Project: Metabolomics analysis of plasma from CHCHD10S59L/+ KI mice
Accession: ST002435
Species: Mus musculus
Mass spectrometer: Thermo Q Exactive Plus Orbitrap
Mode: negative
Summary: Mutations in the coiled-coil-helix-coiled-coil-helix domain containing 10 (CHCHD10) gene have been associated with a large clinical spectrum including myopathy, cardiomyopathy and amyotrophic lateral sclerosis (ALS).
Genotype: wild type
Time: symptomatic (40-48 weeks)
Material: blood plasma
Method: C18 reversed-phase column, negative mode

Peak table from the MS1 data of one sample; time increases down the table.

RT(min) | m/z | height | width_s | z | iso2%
9.26 | 279.086 | 1.8e5 | 4 | - | -
9.26 | 246.887 | 1.5e5 | 45 | - | -
9.26 | 244.119 | 1.4e5 | 5 | - | -
9.27 | 421.163 | 1.7e5 | 2 | 1 | -
9.27 | 389.136 | 1.3e5 | 3 | - | -
9.29 | 249.075 | 1.3e5 | 4 | - | -
9.29 | 169.086 | 1.7e5 | 7 | - | -
9.29 | 179.034 | 1.4e5 | 9 | - | -
9.29 | 269.102 | 1.3e5 | 7 | - | -
9.30 | 229.119 | 4.4e5 | 4 | 1 | -
9.30 | 130.086 | 1.6e5 | 14 | - | -
9.31 | 355.225 | 5.8e5 | 3 | 1 | -
9.31 | 245.103 | 5.0e5 | 4 | 1 | -
9.31 | 164.927 | 4.6e5 | 47 | - | -
9.31 | 157.011 | 2.6e5 | 42 | - | -
9.31 | 251.102 | 2.5e5 | 4 | - | -
9.31 | 261.135 | 4.7e5 | 7 | 1 | -
9.31 | 258.135 | 1.7e5 | 11 | - | -
9.32 | 103.919 | 4.4e5 | 2 | - | -
9.32 | 118.926 | 3.4e5 | 2 | - | -
9.32 | 193.951 | 1.7e5 | 60 | - | -
9.32 | 254.140 | 2.8e5 | 3 | 1 | -
9.32 | 560.291 | 1.4e5 | 4 | 1 | 34
9.33 | 245.151 | 2.5e5 | 3 | 1 | -
9.33 | 371.902 | 1.6e5 | 44 | - | -
9.33 | 203.129 | 1.2e5 | 4 | - | -
9.34 | 142.050 | 3.3e5 | 3 | - | -
9.34 | 387.121 | 1.3e5 | 3 | - | -
9.34 | 256.081 | 1.5e5 | 3 | - | -
9.34 | 403.115 | 1.3e5 | 3 | - | -
9.35 | 238.072 | 7.3e5 | 3 | 1 | -
9.35 | 329.028 | 1.5e5 | 4 | - | -
9.35 | 118.926 | 2.9e5 | 1 | - | -
9.36 | 245.140 | 1.3e5 | 5 | - | -
9.36 | 417.120 | 3.3e5 | 3 | 1 | -
9.36 | 331.078 | 2.0e5 | 4 | - | -
9.37 | 308.112 | 2.6e5 | 3 | 1 | -
9.38 | 353.209 | 5.6e5 | 3 | 1 | -
9.38 | 480.201 | 5.7e5 | 3 | 1 | -
9.38 | 254.067 | 2.7e5 | 3 | 1 | -
9.40 | 239.090 | 3.1e5 | 5 | 1 | -
9.41 | 103.919 | 4.8e5 | 20 | - | -
9.41 | 118.926 | 3.4e5 | 5 | - | -
9.41 | 226.028 | 1.4e5 | 3 | - | -
9.42 | 252.124 | 1.3e5 | 3 | - | -
9.42 | 218.982 | 1.3e5 | 46 | - | -
9.42 | 171.102 | 1.9e5 | 5 | - | -
9.44 | 283.119 | 7.2e5 | 4 | 1 | -
9.44 | 305.101 | 1.3e5 | 4 | - | -
9.44 | 369.204 | 1.3e5 | 4 | - | -
9.44 | 258.171 | 1.2e5 | 4 | - | -
9.44 | 285.183 | 3.1e5 | 3 | 1 | -
9.44 | 273.089 | 1.4e5 | 8 | - | -
9.45 | 185.081 | 2.8e5 | 10 | 1 | -
9.45 | 268.117 | 7.3e5 | 3 | 1 | -
9.45 | 401.230 | 6.0e5 | 5 | 1 | -
9.45 | 433.256 | 2.6e5 | 4 | - | -
9.46 | 254.140 | 8.4e5 | 3 | 1 | -
9.46 | 210.150 | 5.5e5 | 3 | 1 | -
9.46 | 322.128 | 1.9e5 | 3 | - | -
9.46 | 336.105 | 1.3e5 | 3 | - | -
9.46 | 373.177 | 1.3e5 | 4 | 1 | -
9.46 | 215.092 | 1.5e5 | 4 | - | -
9.47 | 365.086 | 3.6e5 | 4 | 1 | -
9.47 | 229.108 | 3.5e5 | 4 | 1 | -
9.47 | 156.102 | 3.1e5 | 9 | - | -
9.47 | 259.119 | 2.6e5 | 6 | - | -
9.48 | 253.070 | 1.3e5 | 4 | - | -
9.48 | 231.087 | 4.7e5 | 4 | 1 | -
9.48 | 215.010 | 1.7e5 | 207 | - | -
9.48 | 200.092 | 4.1e5 | 10 | 1 | -
9.49 | 268.081 | 1.4e5 | 8 | - | -
9.49 | 175.959 | 2.7e5 | 46 | - | -
9.50 | 118.926 | 3.3e5 | 1 | - | -
9.50 | 137.023 | 5.8e5 | 7 | 1 | -
9.50 | 329.123 | 4.5e5 | 4 | 1 | -
9.51 | 313.130 | 1.6e5 | 6 | - | -
9.51 | 373.235 | 1.5e5 | 4 | - | -
9.51 | 583.281 | 1.5e5 | 3 | 1 | -
9.51 | 221.082 | 4.1e5 | 4 | 1 | -
9.51 | 317.115 | 1.3e5 | 3 | 1 | -
9.52 | 118.926 | 3.2e5 | 5 | - | -
9.52 | 258.171 | 1.6e5 | 4 | - | -
9.53 | 299.162 | 4.3e5 | 4 | 1 | -
9.53 | 207.043 | 1.8e5 | 4 | - | -
9.54 | 226.966 | 1.4e5 | 44 | - | -
9.54 | 152.034 | 1.5e5 | 3 | - | -
9.56 | 375.206 | 6.2e5 | 3 | 1 | 30
9.56 | 168.102 | 1.8e5 | 3 | - | -
9.56 | 453.223 | 1.5e5 | 3 | - | -
9.56 | 402.225 | 1.2e5 | 3 | - | -
9.56 | 471.181 | 6.8e5 | 3 | 1 | -
9.56 | 213.964 | 6.7e5 | 19 | - | -
9.56 | 239.076 | 1.6e5 | 4 | - | -
9.57 | 310.932 | 5.2e5 | 38 | - | -
9.57 | 257.101 | 3.6e5 | 4 | 1 | -
9.57 | 159.102 | 3.6e5 | 3 | - | -
9.57 | 294.102 | 1.9e5 | 4 | - | -
9.57 | 180.972 | 6.3e5 | 43 | - | -
9.58 | 298.985 | 2.7e5 | 5 | - | -
9.58 | 311.112 | 2.4e5 | 4 | - | -
9.58 | 384.936 | 1.8e5 | 28 | - | -
9.58 | 244.127 | 3.0e5 | 4 | - | -
9.58 | 225.113 | 2.5e5 | 5 | 1 | -
9.59 | 304.915 | 2.3e5 | 42 | - | -
9.59 | 233.001 | 1.7e5 | 5 | - | -
9.60 | 254.067 | 4.5e5 | 3 | 1 | -
9.60 | 234.077 | 2.2e5 | 9 | - | -
9.60 | 245.103 | 1.8e5 | 5 | 1 | -
9.60 | 244.029 | 1.8e5 | 8 | - | -
9.61 | 316.948 | 4.4e5 | 35 | - | -
9.61 | 268.156 | 3.9e5 | 3 | 1 | -
9.61 | 211.097 | 3.0e5 | 17 | - | -
9.61 | 157.012 | 2.5e5 | 2 | - | -
9.62 | 207.066 | 2.7e5 | 3 | - | -
9.62 | 227.093 | 2.7e5 | 4 | - | -
9.62 | 143.107 | 5.0e5 | 7 | 1 | -
9.62 | 245.140 | 3.2e5 | 7 | 1 | -
9.62 | 248.961 | 8.2e5 | 39 | - | -
9.62 | 652.761 | 2.8e5 | 3 | 2 | -
9.62 | 255.085 | 2.5e5 | 3 | - | -
9.62 | 193.050 | 2.3e5 | 3 | - | -
9.63 | 373.235 | 5.7e5 | 3 | 1 | -
9.63 | 378.919 | 3.3e5 | 31 | - | -
9.65 | 486.212 | 3.4e5 | 2 | 1 | -
9.66 | 118.926 | 3.5e5 | 6 | - | -
9.66 | 184.915 | 2.1e5 | 45 | - | -
9.66 | 311.162 | 3.1e5 | 5 | - | -
9.67 | 197.118 | 1.7e5 | 5 | - | -
9.67 | 258.172 | 1.3e5 | 5 | - | -
9.68 | 329.161 | 3.1e5 | 5 | - | -
9.68 | 239.060 | 2.0e5 | 3 | - | -
9.68 | 388.210 | 1.9e5 | 3 | - | -
9.69 | 267.039 | 5.0e5 | 6 | - | -
9.69 | 61.987 | 4.1e5 | 46 | - | -
9.69 | 313.178 | 3.2e5 | 2 | - | -
9.69 | 153.091 | 1.6e5 | 2 | - | -
9.69 | 247.053 | 1.4e5 | 5 | - | -
9.69 | 457.166 | 8.0e5 | 3 | 1 | -
9.69 | 228.124 | 6.9e5 | 5 | - | -
9.69 | 361.191 | 5.5e5 | 3 | - | -
9.69 | 348.998 | 3.9e5 | 5 | - | -
9.69 | 651.236 | 2.7e5 | 3 | - | -
9.69 | 256.119 | 2.5e5 | 5 | - | -
9.69 | 457.123 | 2.1e5 | 3 | - | -
9.69 | 509.136 | 2.1e5 | 4 | - | -
9.69 | 141.091 | 2.1e5 | 6 | - | -
9.69 | 100.925 | 1.9e5 | 49 | - | -
9.69 | 126.904 | 1.8e5 | 49 | - | -
9.69 | 171.946 | 1.8e5 | 6 | - | -
9.69 | 451.105 | 1.6e5 | 3 | - | -
9.69 | 453.105 | 1.5e5 | 4 | - | -
9.69 | 381.240 | 1.3e5 | 3 | - | -
9.69 | 342.981 | 1.3e5 | 4 | - | -
9.70 | 318.041 | 7.6e5 | 4 | - | -
9.70 | 287.023 | 6.4e5 | 3 | - | -
9.70 | 289.023 | 4.0e5 | 4 | - | -
9.70 | 253.106 | 3.3e5 | 3 | - | -
9.70 | 175.097 | 2.3e5 | 21 | - | -
9.70 | 123.080 | 2.2e5 | 5 | - | -
9.70 | 363.188 | 1.8e5 | 3 | - | -
9.70 | 375.203 | 1.8e5 | 4 | - | -
9.70 | 223.074 | 1.5e5 | 3 | - | -
9.70 | 333.024 | 1.5e5 | 5 | - | -
9.70 | 660.184 | 1.3e5 | 3 | 1 | -
9.70 | 304.026 | 2.8e5 | 5 | - | -
9.70 | 245.056 | 2.6e5 | 5 | - | -
9.70 | 645.219 | 2.4e5 | 3 | - | -
9.70 | 431.123 | 2.2e5 | 2 | - | -
9.70 | 261.022 | 1.8e5 | 5 | - | -
9.70 | 503.154 | 1.8e5 | 3 | - | -
9.70 | 667.202 | 1.5e5 | 3 | - | -
9.70 | 58.004 | 1.3e5 | 4 | - | -
9.71 | 169.086 | 4.8e5 | 5 | - | -
9.71 | 343.188 | 2.6e5 | 11 | - | -
9.71 | 386.029 | 2.3e5 | 2 | - | -
9.71 | 346.058 | 1.7e5 | 6 | - | -
9.71 | 324.055 | 1.6e5 | 4 | - | -
9.71 | 211.083 | 4.4e5 | 4 | - | -
9.71 | 255.073 | 3.3e5 | 5 | - | -
9.71 | 213.113 | 3.2e5 | 5 | - | -
9.71 | 293.041 | 2.5e5 | 5 | - | -
9.71 | 270.021 | 1.9e5 | 3 | - | -
9.71 | 335.026 | 1.6e5 | 5 | - | -
9.71 | 201.113 | 2.3e5 | 4 | - | -
9.71 | 638.202 | 1.8e5 | 3 | - | -
9.71 | 291.019 | 1.6e5 | 4 | - | -
9.71 | 340.041 | 1.6e5 | 6 | - | -
9.71 | 467.995 | 1.5e5 | 4 | - | -
9.71 | 673.218 | 1.4e5 | 3 | - | -
9.72 | 113.023 | 2.7e5 | 80 | - | -
9.72 | 400.008 | 2.6e5 | 5 | 1 | -
9.72 | 503.120 | 2.4e5 | 5 | - | -
9.72 | 496.102 | 2.1e5 | 4 | - | -
9.72 | 328.026 | 2.0e5 | 5 | - | -
9.72 | 97.065 | 1.8e5 | 5 | - | -
9.72 | 323.060 | 1.3e5 | 6 | - | -
9.72 | 101.023 | 3.0e5 | 108 | - | -
9.72 | 269.036 | 1.6e5 | 6 | - | -
9.73 | 207.051 | 4.1e5 | 263 | - | -
